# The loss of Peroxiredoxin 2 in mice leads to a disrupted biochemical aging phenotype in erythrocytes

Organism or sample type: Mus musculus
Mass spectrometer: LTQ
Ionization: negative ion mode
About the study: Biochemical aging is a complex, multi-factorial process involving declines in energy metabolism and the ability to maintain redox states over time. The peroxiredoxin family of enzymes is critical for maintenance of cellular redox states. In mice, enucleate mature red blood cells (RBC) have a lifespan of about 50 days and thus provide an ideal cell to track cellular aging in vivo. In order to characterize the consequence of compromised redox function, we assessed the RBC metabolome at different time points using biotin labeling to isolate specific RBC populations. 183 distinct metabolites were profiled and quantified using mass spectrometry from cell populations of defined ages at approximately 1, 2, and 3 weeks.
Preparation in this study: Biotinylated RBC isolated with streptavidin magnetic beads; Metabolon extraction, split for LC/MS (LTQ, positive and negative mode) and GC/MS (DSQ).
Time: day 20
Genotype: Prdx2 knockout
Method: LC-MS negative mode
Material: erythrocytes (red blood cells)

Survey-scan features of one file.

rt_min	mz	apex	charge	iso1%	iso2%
5.09	571.2	1.2e3	-	-	-
5.09	520.0	1.1e3	-	-	-
5.10	273.9	1.2e4	-	-	-
5.10	266.4	1.1e4	-	-	-
5.10	335.9	7.0e3	-	-	-
5.10	265.4	4.5e3	-	-	-
5.10	274.9	3.9e3	-	-	-
5.10	328.3	3.4e3	-	-	-
5.10	508.2	1.6e3	-	-	-
5.10	480.5	1.2e3	-	-	-
5.10	701.4	1.2e3	-	-	-
5.10	750.3	1.0e3	-	-	-
5.11	327.3	9.2e3	-	-	-
5.11	348.5	5.9e3	-	-	-
5.11	207.1	4.6e3	-	-	-
5.11	376.4	3.1e3	-	-	-
5.11	494.3	2.5e3	-	-	-
5.11	406.0	2.2e3	-	-	-
5.11	357.6	1.9e3	-	-	-
5.11	414.3	1.8e3	-	-	-
5.11	453.8	1.6e3	-	-	-
5.11	484.5	1.3e3	-	-	-
5.11	794.5	1.2e3	-	-	-
5.11	553.7	1.1e3	-	-	-
5.11	442.1	1.1e3	-	-	-
5.11	742.5	1.1e3	-	-	-
5.11	386.2	1.0e3	-	-	-
5.12	349.2	2.5e3	-	-	-
5.12	728.4	2.4e3	-	-	-
5.12	322.1	1.7e3	-	-	-
5.12	558.0	1.6e3	-	-	-
5.12	240.2	1.6e3	-	-	-
5.12	479.0	1.4e3	-	-	-
5.12	930.6	1.3e3	-	-	-
5.12	110.2	1.3e3	-	-	-
5.12	388.3	1.3e3	-	-	-
5.12	426.4	1.1e3	-	-	-
5.12	337.3	8.8e3	-	-	-
5.12	392.1	3.4e3	-	-	-
5.12	734.6	1.6e3	-	-	-
5.12	791.1	1.4e3	-	-	-
5.12	554.2	1.3e3	-	-	-
5.12	350.1	1.2e3	-	-	-
5.12	678.2	1.1e3	-	-	-
5.13	233.2	2.6e3	-	-	-
5.13	859.1	2.0e3	-	-	-
5.13	287.0	1.8e3	-	-	-
5.13	524.4	1.8e3	-	-	-
5.13	216.1	1.5e3	-	-	-
5.13	462.9	1.5e3	-	-	-
5.13	548.5	1.4e3	-	-	-
5.13	555.3	1.1e3	-	-	-
5.13	491.1	1.1e3	-	-	-
5.14	357.1	4.9e3	-	-	-
5.14	834.5	1.8e3	-	-	-
5.14	140.3	1.6e3	-	-	-
5.14	761.4	1.6e3	-	-	-
5.14	502.5	1.6e3	1	52	-
5.14	698.4	1.6e3	-	-	-
5.14	693.1	1.3e3	-	-	-
5.14	505.3	1.2e3	-	-	-
5.14	637.3	1.1e3	-	-	-
5.14	873.1	1.0e3	-	-	-
5.14	394.2	3.5e3	-	-	-
5.14	226.4	3.1e3	-	-	-
5.14	712.3	2.7e3	1	65	-
5.14	498.3	1.8e3	-	-	-
5.14	460.6	1.8e3	-	-	-
5.14	511.7	1.6e3	-	-	-
5.14	436.4	1.5e3	-	-	-
5.14	540.3	1.4e3	-	-	-
5.14	668.0	1.1e3	-	-	-
5.15	370.8	1.2e4	-	-	-
5.15	263.3	8.8e3	-	-	-
5.15	330.3	5.9e3	-	-	-
5.15	292.2	5.6e3	-	-	-
5.15	365.3	4.5e3	-	-	-
5.15	501.3	2.9e3	-	-	-
5.15	415.0	2.3e3	-	-	-
5.15	764.5	2.3e3	-	-	-
5.15	390.3	2.2e3	-	-	-
5.15	482.6	2.2e3	-	-	-
5.15	196.2	2.1e3	-	-	-
5.15	421.3	1.5e3	-	-	-
5.15	420.6	1.4e3	-	-	-
5.15	530.6	1.3e3	-	-	-
5.15	840.3	1.2e3	-	-	-
5.15	287.4	1.1e3	-	-	-
5.15	496.5	9.9e2	-	-	-
5.16	389.4	5.1e3	-	-	-
5.16	373.0	3.1e3	-	-	-
5.16	395.7	2.3e3	-	-	-
5.16	862.1	1.6e3	-	-	-
5.16	428.3	1.5e3	-	-	-
5.16	523.3	1.3e3	-	-	-
5.16	724.3	1.2e3	-	-	-
5.16	699.5	1.1e3	-	-	-
5.16	519.4	1.0e3	-	-	-
5.16	725.8	1.0e3	-	-	-
5.17	100.2	2.3e3	-	-	-
